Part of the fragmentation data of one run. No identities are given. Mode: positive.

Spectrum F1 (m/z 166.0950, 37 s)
m/z | Relative
---: | ---:
77.039 | 0.174
91.054 | 0.095
93.067 | 0.045
103.055 | 1.000
104.058 | 0.066
105.047 | 0.138
119.072 | 0.045
120.083 | 0.774
121.087 | 0.089

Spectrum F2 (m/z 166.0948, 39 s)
m/z | Relative
---: | ---:
77.039 | 0.242
79.056 | 0.060
91.055 | 0.159
93.070 | 0.050
95.051 | 0.057
103.055 | 1.000
104.059 | 0.073
105.046 | 0.177
120.083 | 0.936
121.085 | 0.070

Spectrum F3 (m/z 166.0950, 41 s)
m/z | Relative
---: | ---:
77.039 | 0.122
91.054 | 0.102
93.070 | 0.136
95.048 | 0.072
103.055 | 1.000
104.057 | 0.084
105.045 | 0.096
119.072 | 0.077
120.083 | 0.958
121.083 | 0.104

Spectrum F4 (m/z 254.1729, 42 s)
m/z | Relative
---: | ---:
97.073 | 0.044
122.096 | 0.043
125.072 | 0.309
154.072 | 0.074
162.057 | 0.054
167.117 | 0.275
177.101 | 0.072
194.128 | 0.054
195.115 | 1.000
196.118 | 0.295

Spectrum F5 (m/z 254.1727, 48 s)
m/z | Relative
---: | ---:
98.055 | 0.065
110.076 | 0.065
125.072 | 0.333
166.147 | 0.049
167.121 | 0.234
168.125 | 0.056
169.093 | 0.055
195.112 | 1.000
196.118 | 0.160
236.066 | 0.065

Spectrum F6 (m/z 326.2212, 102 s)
m/z | Relative
---: | ---:
70.066 | 0.095
116.073 | 0.418
156.068 | 0.098
160.091 | 0.098
172.050 | 0.095
183.155 | 0.158
213.126 | 1.000
214.126 | 0.266
234.141 | 0.106
253.129 | 0.120

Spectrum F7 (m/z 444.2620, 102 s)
m/z | Relative
---: | ---:
140.073 | 0.418
184.108 | 0.230
185.096 | 0.199
202.118 | 0.147
212.106 | 0.207
213.093 | 0.222
215.139 | 0.592
230.114 | 1.000
231.118 | 0.155
244.131 | 0.215

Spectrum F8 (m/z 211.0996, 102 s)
m/z | Relative
---: | ---:
71.068 | 0.158
82.052 | 0.163
110.072 | 0.330
167.061 | 0.226
168.071 | 1.000
169.077 | 0.195
182.081 | 0.308
183.092 | 0.570
196.063 | 0.941
197.068 | 0.701

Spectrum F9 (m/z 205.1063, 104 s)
m/z | Relative
---: | ---:
115.056 | 0.339
118.067 | 0.969
130.068 | 0.279
132.082 | 0.284
142.067 | 0.364
143.075 | 0.524
144.079 | 0.417
146.060 | 1.000
159.095 | 0.237
188.072 | 0.254

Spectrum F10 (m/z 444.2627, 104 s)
m/z | Relative
---: | ---:
167.084 | 0.145
185.095 | 0.450
185.166 | 0.351
188.071 | 0.484
202.116 | 0.201
212.103 | 0.215
213.094 | 0.243
215.139 | 0.771
216.143 | 0.215
230.114 | 1.000

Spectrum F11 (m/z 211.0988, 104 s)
m/z | Relative
---: | ---:
110.071 | 0.148
156.076 | 0.200
167.065 | 0.143
168.071 | 0.744
169.073 | 0.203
182.081 | 0.170
183.092 | 0.890
184.109 | 0.200
196.064 | 1.000
197.069 | 0.180

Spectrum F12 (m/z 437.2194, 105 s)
m/z | Relative
---: | ---:
136.075 | 0.480
155.114 | 0.059
188.071 | 0.059
203.104 | 1.000
204.111 | 0.068
207.114 | 0.126
213.129 | 0.065
244.134 | 0.065
293.163 | 0.071
328.178 | 0.081

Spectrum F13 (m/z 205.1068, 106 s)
m/z | Relative
---: | ---:
91.054 | 0.340
115.055 | 0.450
117.061 | 0.596
118.066 | 0.936
132.083 | 0.195
142.066 | 0.358
143.073 | 0.703
144.082 | 0.436
146.063 | 1.000
170.062 | 0.242

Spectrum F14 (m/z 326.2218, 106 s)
m/z | Relative
---: | ---:
86.096 | 0.088
116.070 | 0.069
117.078 | 0.041
183.146 | 0.142
184.145 | 0.048
207.087 | 0.077
209.091 | 0.050
212.144 | 0.048
213.126 | 1.000
214.125 | 0.163

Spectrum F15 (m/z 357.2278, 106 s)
m/z | Relative
---: | ---:
70.065 | 0.247
86.096 | 0.147
116.066 | 0.212
147.074 | 0.224
148.079 | 0.158
181.099 | 0.216
188.073 | 0.413
227.099 | 0.394
244.129 | 1.000
245.128 | 0.247

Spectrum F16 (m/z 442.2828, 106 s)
m/z | Relative
---: | ---:
70.066 | 0.117
133.058 | 0.109
140.073 | 0.229
184.108 | 0.129
185.166 | 0.149
213.088 | 0.273
215.140 | 0.518
227.103 | 0.148
230.115 | 1.000
244.129 | 0.193

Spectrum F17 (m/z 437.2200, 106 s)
m/z | Relative
---: | ---:
134.052 | 0.067
136.077 | 0.171
203.105 | 1.000
204.106 | 0.224
205.100 | 0.058
207.117 | 0.312
248.124 | 0.060
261.111 | 0.069
366.155 | 0.095
374.162 | 0.067

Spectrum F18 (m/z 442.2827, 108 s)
m/z | Relative
---: | ---:
70.066 | 0.115
86.096 | 0.125
116.068 | 0.060
147.079 | 0.125
185.167 | 0.196
213.087 | 0.252
215.141 | 0.070
230.114 | 1.000
231.116 | 0.130
244.129 | 0.157

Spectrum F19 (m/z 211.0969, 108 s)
m/z | Relative
---: | ---:
117.057 | 0.055
168.069 | 1.000
169.072 | 0.109
182.085 | 0.057
183.092 | 0.245
184.096 | 0.099
192.070 | 0.051
196.064 | 0.521
197.070 | 0.148

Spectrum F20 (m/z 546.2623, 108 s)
m/z | Relative
---: | ---:
70.062 | 0.073
148.057 | 0.076
157.098 | 0.181
185.093 | 0.298
187.110 | 0.183
215.138 | 0.107
230.107 | 0.081
235.095 | 0.311
332.147 | 1.000
333.148 | 0.086

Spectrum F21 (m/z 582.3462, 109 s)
m/z | Relative
---: | ---:
129.103 | 1.000
195.081 | 0.147
215.141 | 0.984
216.144 | 0.178
240.135 | 0.404
343.234 | 0.178
351.163 | 0.182
368.190 | 0.166
465.249 | 0.137
536.308 | 0.139

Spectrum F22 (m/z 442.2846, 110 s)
m/z | Relative
---: | ---:
70.065 | 0.120
86.096 | 0.171
133.064 | 0.058
147.079 | 0.042
185.167 | 0.153
213.089 | 0.226
230.116 | 1.000
231.118 | 0.129
244.131 | 0.085

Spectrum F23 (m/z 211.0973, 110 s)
m/z | Relative
---: | ---:
168.070 | 1.000
169.074 | 0.111
182.086 | 0.070
183.091 | 0.478
184.093 | 0.060
196.064 | 0.405
197.066 | 0.041

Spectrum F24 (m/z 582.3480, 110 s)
m/z | Relative
---: | ---:
84.082 | 0.125
129.104 | 0.647
215.139 | 1.000
216.146 | 0.220
240.136 | 0.317
343.237 | 0.166
351.169 | 0.280
368.197 | 0.145
465.255 | 0.179
564.315 | 0.152

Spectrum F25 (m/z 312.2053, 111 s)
m/z | Relative
---: | ---:
108.052 | 0.100
116.064 | 0.204
139.050 | 0.080
143.115 | 0.080
156.073 | 0.100
169.130 | 0.149
190.079 | 0.080
213.124 | 1.000
214.126 | 0.100
218.108 | 0.076

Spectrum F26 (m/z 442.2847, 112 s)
m/z | Relative
---: | ---:
70.065 | 0.096
86.096 | 0.120
133.063 | 0.060
147.077 | 0.088
173.128 | 0.059
185.167 | 0.144
213.091 | 0.262
230.116 | 1.000
231.119 | 0.112
244.131 | 0.311

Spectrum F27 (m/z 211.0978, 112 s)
m/z | Relative
---: | ---:
168.069 | 1.000
169.073 | 0.133
181.079 | 0.049
182.083 | 0.048
183.093 | 0.320
184.095 | 0.054
196.065 | 0.623
197.069 | 0.064

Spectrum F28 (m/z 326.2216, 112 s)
m/z | Relative
---: | ---:
70.066 | 0.220
86.099 | 0.100
116.070 | 0.161
155.083 | 0.073
172.040 | 0.125
183.144 | 0.079
191.021 | 0.072
213.124 | 1.000
214.130 | 0.143
258.758 | 0.068

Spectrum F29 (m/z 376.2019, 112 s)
m/z | Relative
---: | ---:
120.041 | 0.123
125.083 | 0.240
135.090 | 0.174
153.102 | 0.163
155.079 | 0.150
181.095 | 0.267
229.156 | 0.534
239.144 | 0.469
294.185 | 0.134
312.193 | 1.000

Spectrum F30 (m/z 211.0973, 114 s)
m/z | Relative
---: | ---:
110.072 | 0.044
140.051 | 0.049
168.069 | 1.000
169.074 | 0.131
182.085 | 0.082
183.092 | 0.287
196.065 | 0.596
197.062 | 0.055

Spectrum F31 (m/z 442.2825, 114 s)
m/z | Relative
---: | ---:
70.065 | 0.117
147.080 | 0.181
169.133 | 0.135
173.128 | 0.367
185.166 | 0.144
197.133 | 0.089
213.095 | 0.261
227.106 | 0.258
230.115 | 1.000
244.131 | 0.926

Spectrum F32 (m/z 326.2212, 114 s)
m/z | Relative
---: | ---:
70.065 | 0.263
98.065 | 0.063
116.072 | 0.239
120.079 | 0.062
128.055 | 0.060
162.105 | 0.063
185.155 | 0.062
192.176 | 0.065
213.125 | 1.000
214.125 | 0.106

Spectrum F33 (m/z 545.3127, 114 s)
m/z | Relative
---: | ---:
119.083 | 0.134
195.078 | 0.121
202.121 | 0.079
213.091 | 0.085
215.140 | 1.000
216.140 | 0.159
230.115 | 0.551
298.176 | 0.127
316.187 | 0.147
331.158 | 0.151

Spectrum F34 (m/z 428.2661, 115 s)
m/z | Relative
---: | ---:
70.063 | 0.103
130.050 | 0.167
147.077 | 0.533
157.138 | 0.103
200.102 | 0.099
217.127 | 0.116
227.108 | 0.105
244.130 | 1.000
245.138 | 0.147
314.166 | 0.146

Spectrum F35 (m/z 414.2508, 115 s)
m/z | Relative
---: | ---:
86.096 | 0.197
116.072 | 0.097
130.050 | 0.165
143.118 | 0.154
147.079 | 0.768
213.125 | 0.491
214.119 | 0.114
227.103 | 0.265
244.131 | 1.000
245.132 | 0.100

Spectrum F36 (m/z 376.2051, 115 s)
m/z | Relative
---: | ---:
70.066 | 0.207
136.077 | 0.228
153.102 | 0.210
181.091 | 0.164
197.129 | 0.176
229.155 | 1.000
239.138 | 0.331
294.183 | 0.216
312.195 | 0.696
313.199 | 0.182

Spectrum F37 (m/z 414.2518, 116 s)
m/z | Relative
---: | ---:
70.066 | 0.092
86.097 | 0.105
116.072 | 0.074
130.051 | 0.207
143.119 | 0.129
147.078 | 0.359
213.125 | 0.339
227.106 | 0.120
244.130 | 1.000
245.132 | 0.160

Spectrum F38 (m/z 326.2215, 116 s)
m/z | Relative
---: | ---:
70.066 | 0.088
98.061 | 0.066
116.072 | 0.355
172.047 | 0.160
183.151 | 0.052
185.163 | 0.089
213.124 | 1.000
214.122 | 0.060
244.166 | 0.092
253.138 | 0.073

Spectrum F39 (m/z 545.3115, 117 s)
m/z | Relative
---: | ---:
119.081 | 0.210
213.093 | 0.276
214.084 | 0.186
215.139 | 0.532
226.117 | 0.216
230.114 | 1.000
244.126 | 0.324
316.187 | 0.237
331.163 | 0.309
332.142 | 0.240

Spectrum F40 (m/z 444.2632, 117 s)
m/z | Relative
---: | ---:
70.066 | 0.177
147.076 | 0.208
169.129 | 0.140
173.131 | 0.140
185.092 | 0.183
213.094 | 0.156
230.118 | 0.218
231.100 | 0.397
244.127 | 1.000
247.050 | 0.195

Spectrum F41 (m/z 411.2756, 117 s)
m/z | Relative
---: | ---:
110.075 | 0.072
116.072 | 0.055
141.101 | 0.056
147.079 | 0.328
171.150 | 0.158
199.136 | 0.067
213.125 | 1.000
214.122 | 0.051
227.107 | 0.120
244.129 | 0.666

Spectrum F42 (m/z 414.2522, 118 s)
m/z | Relative
---: | ---:
86.097 | 0.067
116.072 | 0.079
130.052 | 0.123
143.114 | 0.105
147.078 | 0.436
213.125 | 1.000
214.128 | 0.300
227.114 | 0.069
244.130 | 0.628
245.130 | 0.073

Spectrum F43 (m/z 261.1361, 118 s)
m/z | Relative
---: | ---:
84.055 | 0.107
98.058 | 0.113
107.049 | 1.000
119.047 | 0.113
136.075 | 0.545
154.073 | 0.302
155.086 | 0.177
159.092 | 0.107
189.113 | 0.116
233.139 | 0.113

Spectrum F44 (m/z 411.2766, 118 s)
m/z | Relative
---: | ---:
70.065 | 0.083
116.071 | 0.104
147.077 | 0.042
171.151 | 0.074
213.125 | 1.000
214.130 | 0.133
244.130 | 0.103

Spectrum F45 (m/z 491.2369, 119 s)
m/z | Relative
---: | ---:
120.083 | 0.148
171.074 | 0.184
182.045 | 0.627
217.132 | 0.346
229.154 | 1.000
230.158 | 0.256
244.130 | 0.367
245.129 | 0.178
341.184 | 0.222
342.183 | 0.161

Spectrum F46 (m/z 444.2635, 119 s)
m/z | Relative
---: | ---:
86.096 | 0.135
130.051 | 0.102
147.079 | 0.354
173.135 | 0.222
185.168 | 0.076
230.112 | 0.179
231.101 | 0.146
244.130 | 1.000
245.126 | 0.133
263.115 | 0.084

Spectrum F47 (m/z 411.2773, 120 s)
m/z | Relative
---: | ---:
70.064 | 0.052
116.071 | 0.111
171.150 | 0.085
213.126 | 1.000
214.128 | 0.136

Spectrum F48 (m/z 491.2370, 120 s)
m/z | Relative
---: | ---:
136.040 | 0.108
182.048 | 0.460
183.151 | 0.179
217.134 | 0.279
229.157 | 1.000
244.132 | 0.304
245.128 | 0.143
263.066 | 0.110
341.182 | 0.274
427.221 | 0.142

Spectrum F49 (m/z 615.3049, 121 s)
m/z | Relative
---: | ---:
129.104 | 0.095
150.062 | 0.048
222.123 | 0.053
227.100 | 0.042
240.137 | 0.149
247.114 | 1.000
351.175 | 0.165
358.150 | 0.089
369.177 | 0.112
466.226 | 0.044

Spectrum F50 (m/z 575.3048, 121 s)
m/z | Relative
---: | ---:
120.080 | 0.198
213.117 | 0.244
215.141 | 0.170
217.134 | 0.572
218.140 | 0.167
226.121 | 0.474
245.129 | 0.411
331.164 | 0.515
332.166 | 0.150
428.215 | 1.000

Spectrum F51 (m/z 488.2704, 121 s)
m/z | Relative
---: | ---:
70.068 | 0.137
147.082 | 0.161
171.072 | 0.132
182.044 | 0.170
217.135 | 0.247
229.155 | 0.910
241.079 | 0.157
244.133 | 1.000
245.123 | 0.233
341.183 | 0.298

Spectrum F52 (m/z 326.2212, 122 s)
m/z | Relative
---: | ---:
70.066 | 0.201
86.093 | 0.144
116.070 | 0.253
183.148 | 0.124
185.168 | 0.069
190.041 | 0.061
211.148 | 0.060
213.124 | 1.000
214.134 | 0.125
229.154 | 0.061

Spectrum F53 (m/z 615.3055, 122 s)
m/z | Relative
---: | ---:
70.067 | 0.045
129.101 | 0.076
229.156 | 0.062
240.135 | 0.254
247.113 | 1.000
248.118 | 0.106
258.106 | 0.065
351.168 | 0.099
369.175 | 0.170
376.143 | 0.048

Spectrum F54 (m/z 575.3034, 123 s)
m/z | Relative
---: | ---:
120.083 | 0.377
215.142 | 0.246
217.117 | 0.187
226.118 | 0.304
234.116 | 0.173
245.128 | 0.323
314.143 | 0.144
331.169 | 0.392
332.158 | 0.141
428.211 | 1.000

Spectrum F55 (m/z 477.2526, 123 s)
m/z | Relative
---: | ---:
150.057 | 0.216
151.063 | 0.486
157.099 | 0.341
168.070 | 0.148
214.053 | 0.430
215.135 | 0.128
229.155 | 1.000
237.118 | 0.169
249.093 | 0.142
378.127 | 0.226

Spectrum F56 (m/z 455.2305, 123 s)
m/z | Relative
---: | ---:
84.045 | 0.082
169.136 | 0.152
183.153 | 0.077
195.080 | 0.121
211.138 | 0.083
213.087 | 0.110
215.139 | 1.000
216.141 | 0.110
241.086 | 0.141
245.111 | 0.069

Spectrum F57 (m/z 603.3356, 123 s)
m/z | Relative
---: | ---:
136.073 | 0.101
169.134 | 0.182
197.133 | 0.318
215.137 | 0.113
227.107 | 0.104
229.155 | 0.124
233.136 | 0.091
244.132 | 1.000
245.120 | 0.076
360.193 | 0.099

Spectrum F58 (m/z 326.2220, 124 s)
m/z | Relative
---: | ---:
70.064 | 0.094
86.098 | 0.221
110.076 | 0.057
116.070 | 0.267
183.152 | 0.141
185.163 | 0.234
208.117 | 0.059
213.124 | 1.000
214.122 | 0.117
229.156 | 0.105

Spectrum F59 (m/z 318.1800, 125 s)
m/z | Relative
---: | ---:
84.079 | 0.244
120.083 | 0.401
147.113 | 0.369
226.160 | 0.233
227.120 | 0.541
228.113 | 0.240
244.172 | 0.341
255.112 | 0.229
300.170 | 1.000
301.166 | 0.283

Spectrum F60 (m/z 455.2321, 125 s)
m/z | Relative
---: | ---:
70.066 | 0.060
84.043 | 0.120
167.082 | 0.079
169.136 | 0.114
195.079 | 0.078
213.089 | 0.101
214.089 | 0.064
215.140 | 1.000
216.143 | 0.137
281.113 | 0.053

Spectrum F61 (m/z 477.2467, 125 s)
m/z | Relative
---: | ---:
136.076 | 0.135
150.052 | 0.156
151.067 | 0.184
156.076 | 0.108
168.067 | 0.215
214.050 | 0.303
229.156 | 1.000
237.125 | 0.149
249.093 | 0.289
378.132 | 0.526

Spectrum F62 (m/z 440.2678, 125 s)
m/z | Relative
---: | ---:
167.087 | 0.218
183.151 | 0.421
184.117 | 0.231
195.076 | 0.317
196.059 | 0.344
211.146 | 0.370
212.105 | 1.000
229.153 | 0.414
230.116 | 0.240
327.173 | 0.267

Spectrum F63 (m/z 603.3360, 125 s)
m/z | Relative
---: | ---:
147.078 | 0.208
169.131 | 0.186
197.129 | 0.387
227.099 | 0.144
244.131 | 1.000
245.132 | 0.290
261.126 | 0.164
360.194 | 0.150
407.199 | 0.104
504.244 | 0.130

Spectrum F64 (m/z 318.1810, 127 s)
m/z | Relative
---: | ---:
70.065 | 0.329
120.085 | 0.342
160.078 | 0.174
181.097 | 0.229
227.123 | 0.257
228.123 | 0.235
244.165 | 0.429
255.114 | 0.325
300.174 | 1.000
301.172 | 0.231

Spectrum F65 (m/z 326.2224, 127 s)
m/z | Relative
---: | ---:
70.066 | 0.311
86.095 | 0.335
116.070 | 0.201
183.150 | 0.248
185.169 | 0.312
190.035 | 0.213
208.110 | 0.147
213.125 | 1.000
215.143 | 0.191
229.153 | 0.375

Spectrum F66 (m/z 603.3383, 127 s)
m/z | Relative
---: | ---:
136.077 | 0.076
147.079 | 0.150
169.136 | 0.202
197.131 | 0.215
227.102 | 0.076
233.128 | 0.105
244.131 | 1.000
245.132 | 0.138
407.194 | 0.068
504.236 | 0.066

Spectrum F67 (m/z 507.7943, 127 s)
m/z | Relative
---: | ---:
181.100 | 0.299
217.121 | 1.000
218.124 | 0.249
237.115 | 0.328
314.171 | 0.664
315.181 | 0.249
345.172 | 0.496
363.176 | 0.420
474.209 | 0.307
491.231 | 0.316

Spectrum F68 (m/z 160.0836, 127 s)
m/z | Relative
---: | ---:
91.056 | 0.352
95.052 | 0.409
105.037 | 0.421
116.039 | 0.239
117.057 | 1.000
118.062 | 0.250
130.075 | 0.295
145.050 | 0.239
146.058 | 0.386
158.057 | 0.318

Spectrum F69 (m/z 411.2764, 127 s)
m/z | Relative
---: | ---:
70.066 | 0.090
116.070 | 0.109
131.073 | 0.064
136.074 | 0.046
171.150 | 0.139
213.125 | 1.000
214.130 | 0.107
215.139 | 0.114
314.163 | 0.057
316.665 | 0.060

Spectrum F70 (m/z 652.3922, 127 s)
m/z | Relative
---: | ---:
181.098 | 0.109
208.108 | 0.095
209.092 | 0.099
217.119 | 0.273
276.170 | 0.072
314.172 | 1.000
315.174 | 0.141
322.178 | 0.117
339.203 | 0.246
634.357 | 0.108

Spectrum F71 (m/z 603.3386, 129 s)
m/z | Relative
---: | ---:
147.078 | 0.121
169.135 | 0.113
197.130 | 0.165
227.104 | 0.063
233.130 | 0.076
244.131 | 1.000
245.131 | 0.105
261.124 | 0.066
360.194 | 0.049
407.196 | 0.090

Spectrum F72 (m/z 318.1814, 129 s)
m/z | Relative
---: | ---:
70.066 | 0.406
125.070 | 0.225
153.096 | 0.239
181.099 | 0.191
199.114 | 0.183
227.120 | 0.355
244.167 | 0.514
256.109 | 0.245
300.174 | 1.000
301.175 | 0.452

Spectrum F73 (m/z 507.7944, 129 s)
m/z | Relative
---: | ---:
217.117 | 1.000
237.117 | 0.247
266.125 | 0.451
314.174 | 0.958
345.167 | 0.489
346.165 | 0.268
363.176 | 0.551
446.213 | 0.235
473.224 | 0.334
474.211 | 0.445

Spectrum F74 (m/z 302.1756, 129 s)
m/z | Relative
---: | ---:
70.065 | 0.447
72.082 | 0.276
84.044 | 0.339
130.051 | 0.334
136.077 | 1.000
147.077 | 0.332
169.134 | 0.347
197.134 | 0.387
233.127 | 0.679
244.131 | 0.405

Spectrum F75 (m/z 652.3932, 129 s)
m/z | Relative
---: | ---:
208.109 | 0.135
209.095 | 0.083
211.145 | 0.093
217.121 | 0.340
314.172 | 1.000
315.175 | 0.147
321.193 | 0.096
322.177 | 0.160
339.202 | 0.252
634.361 | 0.114

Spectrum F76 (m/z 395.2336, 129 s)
m/z | Relative
---: | ---:
70.065 | 0.228
110.073 | 0.611
155.092 | 0.839
217.121 | 0.633
221.111 | 0.147
227.113 | 0.156
249.101 | 0.456
266.127 | 1.000
302.160 | 0.158
363.193 | 0.192

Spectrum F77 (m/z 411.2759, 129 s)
m/z | Relative
---: | ---:
70.066 | 0.138
72.081 | 0.105
116.073 | 0.056
169.139 | 0.105
171.154 | 0.194
213.123 | 1.000
214.134 | 0.125
215.129 | 0.085
217.088 | 0.100
235.117 | 0.083

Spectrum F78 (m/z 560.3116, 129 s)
m/z | Relative
---: | ---:
168.068 | 0.047
203.104 | 0.271
217.120 | 1.000
218.122 | 0.105
231.099 | 0.454
245.116 | 0.086
330.203 | 0.086

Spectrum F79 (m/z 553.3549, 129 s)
m/z | Relative
---: | ---:
147.080 | 0.115
183.150 | 0.176
196.066 | 0.087
211.146 | 0.410
212.114 | 0.093
229.162 | 0.070
230.109 | 0.120
244.130 | 1.000
245.125 | 0.077
327.170 | 0.095

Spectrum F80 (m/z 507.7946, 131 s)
m/z | Relative
---: | ---:
217.119 | 1.000
218.124 | 0.161
237.115 | 0.175
266.129 | 0.296
314.170 | 0.488
345.168 | 0.185
346.155 | 0.154
363.180 | 0.230
474.207 | 0.239
475.219 | 0.178

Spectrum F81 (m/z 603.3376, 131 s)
m/z | Relative
---: | ---:
136.076 | 0.110
147.079 | 0.163
169.136 | 0.198
197.129 | 0.277
227.104 | 0.083
233.128 | 0.127
244.131 | 1.000
245.133 | 0.135
261.123 | 0.112
407.195 | 0.098

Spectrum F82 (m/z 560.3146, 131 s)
m/z | Relative
---: | ---:
199.110 | 0.041
203.105 | 0.322
217.121 | 1.000
218.123 | 0.072
231.100 | 0.485
232.100 | 0.052
245.114 | 0.081
330.206 | 0.062

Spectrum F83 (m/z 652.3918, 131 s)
m/z | Relative
---: | ---:
181.101 | 0.092
208.109 | 0.207
209.099 | 0.106
217.121 | 0.322
314.173 | 1.000
315.174 | 0.240
321.193 | 0.095
322.178 | 0.141
339.207 | 0.254
436.258 | 0.087

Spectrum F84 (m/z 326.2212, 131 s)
m/z | Relative
---: | ---:
70.066 | 0.408
116.071 | 0.255
146.031 | 0.213
172.040 | 0.226
183.151 | 0.884
190.030 | 0.271
208.113 | 0.208
209.099 | 0.224
215.141 | 0.437
229.156 | 1.000

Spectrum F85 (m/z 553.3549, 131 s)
m/z | Relative
---: | ---:
147.080 | 0.103
183.151 | 0.099
201.125 | 0.060
211.146 | 0.249
212.108 | 0.097
244.131 | 1.000
245.130 | 0.062
327.172 | 0.059
343.203 | 0.054
440.251 | 0.055

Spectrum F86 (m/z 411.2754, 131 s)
m/z | Relative
---: | ---:
86.096 | 0.091
110.073 | 0.127
137.080 | 0.122
153.100 | 0.093
195.068 | 0.101
201.127 | 0.088
213.126 | 1.000
214.128 | 0.111
277.160 | 0.086
297.127 | 0.091

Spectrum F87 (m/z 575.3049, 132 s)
m/z | Relative
---: | ---:
120.080 | 0.264
217.132 | 1.000
226.122 | 0.355
234.111 | 0.278
245.129 | 0.404
247.141 | 0.186
331.162 | 0.607
428.216 | 0.685
429.213 | 0.224
575.309 | 0.212

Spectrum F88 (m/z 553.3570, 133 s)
m/z | Relative
---: | ---:
147.077 | 0.150
183.150 | 0.244
211.147 | 0.312
227.104 | 0.102
229.161 | 0.043
244.131 | 1.000
245.131 | 0.136
310.211 | 0.054
343.200 | 0.055

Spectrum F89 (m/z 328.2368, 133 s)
m/z | Relative
---: | ---:
70.067 | 0.174
86.097 | 0.225
116.072 | 0.140
169.138 | 0.130
183.155 | 0.208
190.027 | 0.131
215.141 | 0.576
216.146 | 0.138
229.158 | 1.000
230.155 | 0.136

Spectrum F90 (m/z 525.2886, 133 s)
m/z | Relative
---: | ---:
70.065 | 0.053
86.096 | 0.073
147.078 | 0.275
217.125 | 0.100
227.105 | 0.075
244.132 | 1.000
245.133 | 0.119
254.144 | 0.046
314.175 | 0.069
394.153 | 0.042

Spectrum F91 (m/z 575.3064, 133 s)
m/z | Relative
---: | ---:
120.082 | 0.189
215.143 | 0.155
216.094 | 0.161
217.133 | 0.721
226.124 | 0.508
234.118 | 0.197
245.133 | 0.500
331.167 | 0.513
332.161 | 0.216
428.215 | 1.000

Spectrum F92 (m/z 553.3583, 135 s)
m/z | Relative
---: | ---:
147.078 | 0.132
183.151 | 0.116
211.146 | 0.201
227.105 | 0.057
244.133 | 1.000
245.133 | 0.088

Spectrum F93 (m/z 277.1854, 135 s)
m/z | Relative
---: | ---:
70.065 | 0.333
86.097 | 0.407
130.046 | 0.215
169.132 | 0.502
183.152 | 1.000
184.157 | 0.268
211.146 | 0.902
227.104 | 0.321
244.130 | 0.268
264.209 | 0.292

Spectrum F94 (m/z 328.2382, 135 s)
m/z | Relative
---: | ---:
70.066 | 0.131
116.074 | 0.081
183.153 | 0.121
185.161 | 0.070
191.039 | 0.101
197.130 | 0.072
215.142 | 1.000
216.144 | 0.099
229.156 | 0.555
230.153 | 0.057

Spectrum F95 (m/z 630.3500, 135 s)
m/z | Relative
---: | ---:
129.105 | 0.055
147.076 | 0.107
148.080 | 0.052
227.107 | 0.085
240.137 | 0.076
244.131 | 1.000
245.134 | 0.125
369.190 | 0.089
387.201 | 0.069
391.204 | 0.104

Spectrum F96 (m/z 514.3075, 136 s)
m/z | Relative
---: | ---:
155.084 | 0.499
243.137 | 0.232
256.131 | 0.254
284.126 | 1.000
285.130 | 0.173
302.138 | 0.168
318.168 | 0.140
397.210 | 0.182
415.221 | 0.736
416.222 | 0.172

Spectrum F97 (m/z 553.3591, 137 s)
m/z | Relative
---: | ---:
147.078 | 0.157
183.151 | 0.154
211.146 | 0.216
227.104 | 0.052
244.132 | 1.000
245.132 | 0.090

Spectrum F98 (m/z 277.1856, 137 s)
m/z | Relative
---: | ---:
70.065 | 0.861
84.045 | 0.443
86.098 | 0.383
98.060 | 0.263
147.078 | 0.645
169.133 | 0.289
183.150 | 1.000
197.132 | 0.254
211.148 | 0.833
244.131 | 0.298

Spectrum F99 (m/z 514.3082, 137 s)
m/z | Relative
---: | ---:
127.084 | 0.167
155.082 | 0.406
187.072 | 0.171
243.138 | 0.264
244.135 | 0.153
254.153 | 0.208
284.126 | 0.901
302.139 | 0.170
415.220 | 1.000
416.228 | 0.153

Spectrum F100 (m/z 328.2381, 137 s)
m/z | Relative
---: | ---:
70.067 | 0.225
86.094 | 0.130
183.151 | 0.100
208.107 | 0.150
211.143 | 0.095
213.120 | 0.088
215.140 | 1.000
216.149 | 0.113
217.140 | 0.068
229.156 | 0.263

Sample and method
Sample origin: Pseudomonas aeruginosa
Instrument: microTOF LC
Preparation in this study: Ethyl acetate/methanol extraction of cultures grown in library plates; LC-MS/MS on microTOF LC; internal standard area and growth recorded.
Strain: PA14
Extract: ethyl acetate/methanol
Genotype: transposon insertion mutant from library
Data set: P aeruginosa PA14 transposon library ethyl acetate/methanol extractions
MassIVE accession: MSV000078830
